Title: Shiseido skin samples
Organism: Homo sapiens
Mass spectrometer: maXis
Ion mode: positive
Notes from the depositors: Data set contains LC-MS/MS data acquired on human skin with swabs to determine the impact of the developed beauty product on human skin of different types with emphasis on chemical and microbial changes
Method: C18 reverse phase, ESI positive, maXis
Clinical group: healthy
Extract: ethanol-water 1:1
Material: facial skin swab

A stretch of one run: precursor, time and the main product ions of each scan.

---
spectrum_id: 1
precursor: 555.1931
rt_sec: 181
mz: [181.049, 182.054, 183.065, 193.089, 199.060, 213.106, 243.020, 303.121, 325.097, 326.133, 343.103, 519.193, 552.342]
intensity: [100, 11, 6, 5, 19, 6, 5, 6, 6, 6, 34, 5, 4]

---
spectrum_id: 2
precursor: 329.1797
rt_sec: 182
mz: [89.058, 123.114, 134.088, 137.066, 165.122, 193.084, 221.139, 232.127, 239.142, 246.929, 257.112, 257.159, 260.074, 271.060, 283.178, 291.026, 295.080, 298.114, 311.052, 312.933, 318.696, 327.197]
intensity: [44, 33, 32, 38, 27, 38, 55, 51, 43, 35, 31, 32, 35, 42, 100, 27, 47, 44, 32, 29, 62, 31]

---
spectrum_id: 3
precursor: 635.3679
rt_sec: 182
mz: [99.048, 133.084, 169.097, 175.093, 177.107, 193.078, 200.112, 221.134, 249.148, 301.889, 322.108, 327.159, 327.217, 398.971, 400.765, 411.108, 432.995, 455.319, 476.788, 479.166, 547.326, 586.440]
intensity: [54, 100, 59, 55, 98, 46, 48, 69, 64, 46, 49, 44, 44, 64, 72, 46, 57, 51, 45, 52, 70, 63]

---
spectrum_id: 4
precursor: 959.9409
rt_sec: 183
mz: [189.934, 337.162, 383.092, 391.251, 585.977, 648.195, 655.386, 679.712, 692.652, 716.165, 717.591, 762.093, 776.759, 778.974, 782.657, 822.958, 836.203, 844.387, 861.211, 923.030, 940.987, 957.983]
intensity: [76, 58, 60, 59, 66, 60, 62, 56, 50, 96, 88, 61, 80, 47, 66, 100, 91, 77, 52, 63, 47, 75]

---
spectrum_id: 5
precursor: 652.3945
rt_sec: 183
mz: [133.084, 224.131, 232.853, 283.179, 315.156, 316.850, 329.057, 336.923, 343.128, 356.895, 359.948, 385.126, 433.929, 445.817, 489.815, 523.095, 543.353, 547.400, 562.923, 579.028, 597.192, 635.387]
intensity: [42, 36, 28, 25, 24, 27, 36, 27, 33, 27, 30, 31, 34, 54, 36, 31, 28, 24, 37, 32, 39, 100]

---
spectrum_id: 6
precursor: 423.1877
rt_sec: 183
mz: [157.998, 163.082, 167.069, 181.050, 193.087, 207.104, 251.129, 295.147, 315.923, 321.135, 322.129, 333.246, 355.156, 381.948, 383.983, 387.179, 387.215, 389.194, 402.124, 405.194, 411.133, 421.219]
intensity: [20, 23, 100, 18, 23, 26, 19, 20, 17, 19, 19, 31, 34, 21, 18, 25, 18, 30, 21, 22, 22, 17]

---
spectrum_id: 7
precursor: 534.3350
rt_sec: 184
mz: [89.059, 103.074, 133.084, 134.089, 147.099, 191.128, 221.134, 235.167, 272.978, 274.893, 288.028, 299.172, 353.211, 365.730, 369.938, 371.158, 417.852, 422.869, 477.798, 494.194, 517.321, 518.321]
intensity: [9, 13, 24, 6, 22, 9, 6, 5, 5, 5, 6, 5, 12, 5, 5, 5, 5, 5, 5, 5, 100, 23]

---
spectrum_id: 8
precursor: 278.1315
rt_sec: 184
mz: [119.083, 131.086, 152.060, 165.052, 168.068, 180.082, 194.909, 195.051, 202.098, 209.073, 226.102, 233.070, 234.154, 237.047, 248.939, 256.122, 265.091]
intensity: [55, 22, 85, 76, 21, 86, 45, 55, 24, 47, 91, 100, 77, 86, 46, 58, 66]

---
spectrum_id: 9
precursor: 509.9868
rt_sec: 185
mz: [147.071, 153.989, 199.092, 206.087, 232.919, 250.911, 268.939, 269.170, 298.159, 333.038, 337.873, 363.194, 369.148, 372.913, 374.893, 386.862, 407.109, 451.159, 453.944, 477.058, 491.249, 498.977]
intensity: [82, 74, 65, 58, 59, 62, 71, 63, 100, 64, 74, 56, 74, 74, 79, 73, 82, 58, 66, 54, 90, 76]

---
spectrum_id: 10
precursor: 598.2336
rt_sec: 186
mz: [173.059, 180.086, 181.082, 189.094, 203.067, 205.083, 217.084, 219.103, 221.081, 235.097, 236.096, 265.105, 269.064, 293.075, 351.119, 383.164, 401.163, 402.172, 419.167, 476.132, 493.142, 539.239]
intensity: [28, 15, 8, 8, 10, 25, 27, 8, 9, 17, 8, 100, 8, 9, 11, 9, 27, 9, 9, 8, 9, 8]

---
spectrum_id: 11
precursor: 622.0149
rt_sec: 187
mz: [117.074, 227.921, 229.920, 267.943, 269.935, 271.105, 272.935, 274.930, 284.122, 287.918, 289.942, 290.924, 296.959, 309.950, 311.953, 326.027, 329.954, 353.959, 415.976, 455.988, 475.997, 540.008]
intensity: [21, 28, 30, 28, 23, 20, 26, 31, 22, 21, 49, 32, 24, 26, 37, 20, 23, 24, 35, 23, 47, 100]

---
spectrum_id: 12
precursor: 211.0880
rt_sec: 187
mz: [103.071, 149.060, 167.073, 175.150, 189.079, 193.158]
intensity: [58, 57, 65, 36, 100, 72]

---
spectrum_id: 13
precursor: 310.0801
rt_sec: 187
mz: [101.062, 146.995, 181.051, 183.030, 209.048, 211.148, 216.979, 221.037, 237.026, 245.005, 245.045, 245.269, 251.073, 251.197, 255.040, 261.069, 263.084, 264.095, 270.030, 293.122, 303.163, 308.139]
intensity: [44, 36, 32, 42, 100, 66, 21, 30, 11, 34, 12, 32, 88, 8, 69, 28, 44, 50, 54, 64, 78, 80]

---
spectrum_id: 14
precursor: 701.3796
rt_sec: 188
mz: [121.067, 196.113, 199.083, 255.093, 324.687, 327.161, 391.014, 442.164, 484.092, 489.113, 523.737, 537.806, 548.826, 553.169, 558.972, 582.114, 586.156, 588.023, 643.995, 657.256, 663.654, 672.138]
intensity: [54, 59, 50, 58, 54, 49, 35, 48, 38, 35, 40, 53, 46, 47, 55, 45, 53, 39, 100, 34, 46, 35]

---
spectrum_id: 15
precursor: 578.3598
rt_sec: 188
mz: [89.059, 103.074, 131.068, 133.085, 134.089, 147.101, 175.098, 177.111, 217.051, 263.877, 327.199, 353.208, 361.109, 420.489, 438.167, 473.285, 502.824, 561.346, 562.348, 563.348]
intensity: [7, 38, 4, 41, 7, 15, 5, 20, 5, 4, 4, 4, 5, 4, 5, 5, 5, 100, 25, 7]

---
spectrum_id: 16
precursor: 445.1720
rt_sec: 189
mz: [115.078, 133.080, 177.053, 235.125, 239.092, 297.140, 316.107, 323.856, 343.129, 352.239, 355.072, 355.413, 361.415, 369.957, 386.092, 387.961, 396.430, 400.116, 400.179, 426.977, 442.766, 443.232]
intensity: [8, 9, 7, 6, 7, 6, 5, 6, 9, 7, 7, 12, 9, 8, 10, 7, 7, 5, 12, 5, 9, 100]

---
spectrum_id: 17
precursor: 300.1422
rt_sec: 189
mz: [99.045, 139.032, 143.003, 173.097, 183.079, 190.090, 203.090, 219.013, 233.073, 239.236, 249.115, 249.142, 263.907, 267.159, 276.894, 278.098, 279.010, 282.172, 289.934, 298.201]
intensity: [80, 64, 76, 82, 84, 60, 100, 70, 45, 55, 79, 69, 54, 47, 81, 53, 68, 54, 74, 59]

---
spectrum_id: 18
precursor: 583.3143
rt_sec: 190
mz: [112.085, 123.112, 181.048, 216.121, 218.107, 266.056, 340.129, 357.118, 435.651, 450.097, 455.060, 458.171, 462.443, 478.187, 489.333, 490.660, 521.221, 528.785, 563.185, 564.168, 581.148, 581.285]
intensity: [61, 63, 47, 62, 74, 67, 77, 48, 54, 60, 55, 68, 59, 48, 100, 51, 48, 49, 49, 48, 55, 55]

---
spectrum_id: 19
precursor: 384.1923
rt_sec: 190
mz: [99.043, 109.062, 123.113, 127.108, 150.064, 181.049, 188.102, 191.148, 254.008, 279.053, 291.065, 313.065, 314.857, 323.177, 325.710, 335.064, 349.200, 350.012, 354.119, 373.685, 381.688, 382.196]
intensity: [70, 64, 38, 51, 79, 100, 67, 35, 41, 42, 74, 35, 48, 55, 53, 48, 33, 67, 43, 53, 74, 36]

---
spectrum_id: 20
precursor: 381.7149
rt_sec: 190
mz: [102.072, 123.042, 145.038, 187.107, 194.989, 225.075, 238.012, 248.094, 265.135, 265.166, 272.890, 276.945, 278.109, 283.082, 315.982, 320.095, 323.103, 340.284, 353.124, 358.945, 363.254, 363.307]
intensity: [100, 93, 63, 83, 97, 75, 58, 54, 69, 76, 53, 90, 82, 78, 70, 87, 66, 49, 54, 53, 75, 59]

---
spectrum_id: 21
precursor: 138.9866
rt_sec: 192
mz: [84.957, 102.970, 102.997, 114.974, 120.982]
intensity: [79, 100, 22, 7, 35]

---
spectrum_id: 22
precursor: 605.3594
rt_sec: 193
mz: [87.044, 89.064, 103.072, 133.085, 147.100, 177.112, 191.123, 191.963, 221.142, 235.157, 265.161, 279.187, 280.176, 283.170, 341.227, 360.844, 397.245, 415.247, 441.280, 479.195, 594.510, 603.214]
intensity: [18, 40, 76, 100, 82, 35, 29, 20, 14, 20, 13, 15, 13, 13, 14, 12, 22, 15, 15, 12, 12, 16]

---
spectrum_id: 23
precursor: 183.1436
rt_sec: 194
mz: [116.004, 124.974, 125.984, 131.970, 141.955, 143.994, 145.949, 156.137, 159.976, 163.963, 177.978, 183.147]
intensity: [8, 8, 7, 5, 10, 9, 8, 100, 18, 7, 19, 81]

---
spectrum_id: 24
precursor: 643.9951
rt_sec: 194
mz: [136.075, 209.076, 249.090, 343.141, 387.237, 388.128, 402.944, 403.794, 406.985, 414.132, 429.311, 445.146, 475.268, 536.550, 551.261, 583.676, 584.338, 586.471, 627.166, 641.331, 642.342, 642.381]
intensity: [10, 8, 12, 11, 9, 9, 8, 9, 15, 10, 10, 10, 8, 7, 13, 7, 12, 7, 11, 100, 35, 20]

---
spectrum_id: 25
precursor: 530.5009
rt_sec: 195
mz: [140.055, 166.092, 169.019, 181.051, 251.116, 253.107, 272.119, 278.034, 292.987, 308.912, 313.124, 332.920, 333.157, 359.110, 395.484, 427.865, 449.962, 465.977, 499.005, 507.489, 507.993, 528.794]
intensity: [57, 58, 43, 100, 37, 33, 38, 57, 49, 45, 38, 44, 49, 37, 49, 39, 47, 52, 54, 52, 40, 40]

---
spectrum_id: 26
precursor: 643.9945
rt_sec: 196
mz: [166.088, 175.037, 179.068, 185.080, 189.118, 197.127, 217.058, 231.131, 235.090, 270.108, 291.038, 342.180, 387.289, 506.799, 541.682, 550.409, 588.529, 589.202, 605.125, 641.332, 641.372, 642.329]
intensity: [22, 27, 24, 23, 25, 27, 23, 27, 27, 46, 30, 33, 28, 22, 33, 22, 32, 30, 27, 100, 41, 23]

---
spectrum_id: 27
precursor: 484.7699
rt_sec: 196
mz: [113.071, 177.107, 233.073, 237.051, 261.125, 273.122, 302.897, 313.978, 321.130, 330.054, 336.027, 383.800, 390.949, 428.861, 439.112, 449.118, 462.269, 464.884, 466.420, 476.260, 477.282, 481.273]
intensity: [40, 42, 100, 47, 72, 42, 49, 40, 52, 48, 50, 60, 48, 53, 42, 42, 41, 46, 51, 50, 59, 42]

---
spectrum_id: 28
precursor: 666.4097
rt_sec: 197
mz: [89.059, 103.075, 103.094, 133.085, 147.101, 153.054, 177.108, 177.139, 205.105, 221.128, 221.149, 233.078, 265.111, 330.155, 364.834, 413.726, 431.266, 432.941, 464.861, 649.406, 650.411, 655.369]
intensity: [34, 66, 16, 76, 19, 20, 51, 19, 18, 16, 20, 88, 17, 23, 17, 19, 18, 18, 20, 100, 28, 17]

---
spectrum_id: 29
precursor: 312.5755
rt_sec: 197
mz: [110.972, 113.056, 160.989, 162.075, 170.054, 181.048, 182.048, 190.131, 202.105, 204.981, 237.026, 267.065, 275.035, 276.916, 285.065, 291.039, 292.043, 292.080, 294.954, 295.041, 295.066, 301.077]
intensity: [7, 7, 7, 8, 8, 100, 13, 8, 8, 9, 23, 7, 8, 8, 13, 11, 7, 12, 10, 17, 12, 62]

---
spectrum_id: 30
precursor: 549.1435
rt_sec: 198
mz: [181.046, 189.120, 199.132, 233.083, 243.077, 260.066, 337.106, 337.157, 338.108, 346.076, 348.904, 350.067, 395.478, 397.778, 434.135, 441.494, 464.520, 488.320, 518.788, 526.502, 546.166, 547.238]
intensity: [30, 17, 17, 17, 15, 23, 28, 20, 26, 17, 20, 21, 22, 16, 31, 16, 17, 100, 21, 25, 17, 20]
